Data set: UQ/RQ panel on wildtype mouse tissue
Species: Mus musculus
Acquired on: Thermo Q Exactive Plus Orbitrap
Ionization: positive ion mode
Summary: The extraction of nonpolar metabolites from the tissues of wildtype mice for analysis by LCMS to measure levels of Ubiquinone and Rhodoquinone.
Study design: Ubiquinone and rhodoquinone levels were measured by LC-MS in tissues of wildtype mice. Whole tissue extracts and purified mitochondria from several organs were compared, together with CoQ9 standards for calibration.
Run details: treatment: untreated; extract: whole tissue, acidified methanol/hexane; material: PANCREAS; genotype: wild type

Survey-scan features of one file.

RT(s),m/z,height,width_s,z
322,702.536,2.2e4,32,-
322,812.617,2.0e4,9,-
322,933.672,2.0e4,7,-
322,930.783,2.0e4,7,-
322,938.737,1.8e4,9,-
322,812.630,1.7e4,9,-
322,769.558,1.5e4,38,-
323,891.683,4.2e4,7,1
323,917.705,3.8e4,28,1
323,666.695,3.5e4,12,-
323,916.809,2.9e4,8,-
323,680.666,2.2e4,12,-
323,762.601,1.9e4,5,-
323,942.771,1.7e4,4,-
324,914.782,3.3e4,10,-
324,886.746,3.1e4,4,-
324,904.768,3.0e4,6,-
324,932.803,2.0e4,7,-
324,940.790,1.9e4,10,-
324,951.675,1.5e4,6,-
324,883.682,4.4e4,17,-
324,878.747,1.6e4,2,-
324,951.659,1.6e4,6,-
325,862.755,4.3e4,7,1
325,600.471,2.7e4,98,-
325,739.510,2.6e4,39,-
325,879.609,2.0e4,18,-
325,642.514,2.0e4,27,-
325,605.413,1.6e4,6,-
325,742.541,3.4e4,8,-
325,783.570,2.9e4,70,-
325,936.712,2.2e4,7,-
325,747.533,2.2e4,7,-
325,889.768,2.0e4,4,-
326,743.544,4.2e4,9,-
326,968.787,4.1e4,4,1
326,841.694,3.4e4,10,-
326,989.698,3.1e4,6,1
326,765.524,2.4e4,80,-
326,973.743,2.3e4,6,-
326,801.473,1.9e4,7,-
326,802.477,1.7e4,6,-
327,679.106,1.8e4,4,2
327,888.775,4.3e4,11,-
327,737.553,3.6e4,23,-
327,785.586,3.6e4,72,-
327,825.595,2.5e4,4,-
327,892.715,2.3e4,6,-
327,834.594,1.9e4,7,-
327,757.467,1.8e4,9,-
327,649.437,1.7e4,10,-
327,781.547,1.5e4,4,-
328,913.737,3.4e4,29,-
328,746.558,2.4e4,8,-
328,679.472,2.1e4,5,-
328,793.578,1.7e4,13,-
328,972.761,1.5e4,11,-
328,939.753,3.0e4,10,1
328,965.694,2.5e4,6,1
328,687.386,2.5e4,26,-
328,879.600,2.4e4,11,1
328,809.584,2.3e4,19,-
328,912.729,2.2e4,12,-
328,836.586,2.2e4,18,-
328,776.576,1.9e4,40,-
329,891.686,1.9e4,6,-
330,610.612,3.7e4,4,-
330,918.745,3.1e4,7,-
330,605.415,1.7e4,6,-
330,792.562,2.1e4,4,-
330,693.468,1.5e4,4,-
330,762.585,1.5e4,12,-
331,933.677,2.0e4,9,-
331,775.447,1.8e4,30,-
333,913.726,2.7e4,50,-
333,823.587,2.1e4,5,-
333,836.592,2.0e4,7,-
333,840.694,1.7e4,8,-
333,824.090,3.7e4,4,2
333,750.524,2.0e4,20,-
334,716.432,3.0e4,6,-
335,868.725,3.6e4,19,-
335,899.718,3.3e4,6,1
335,915.673,2.9e4,4,1
335,842.710,2.8e4,6,-
335,864.635,2.0e4,7,-
335,863.623,2.0e4,21,-
335,757.453,2.0e4,18,-
335,731.409,1.9e4,12,-
335,889.647,1.7e4,2,-
335,762.592,1.7e4,14,1
335,843.730,1.6e4,2,-
336,975.742,2.0e4,9,1
336,658.512,1.9e4,79,1
336,767.534,1.8e4,56,-
336,746.569,1.7e4,31,-
336,847.662,1.6e4,5,-
336,970.792,3.7e4,6,1
336,991.718,2.1e4,5,1
336,892.808,1.8e4,6,-
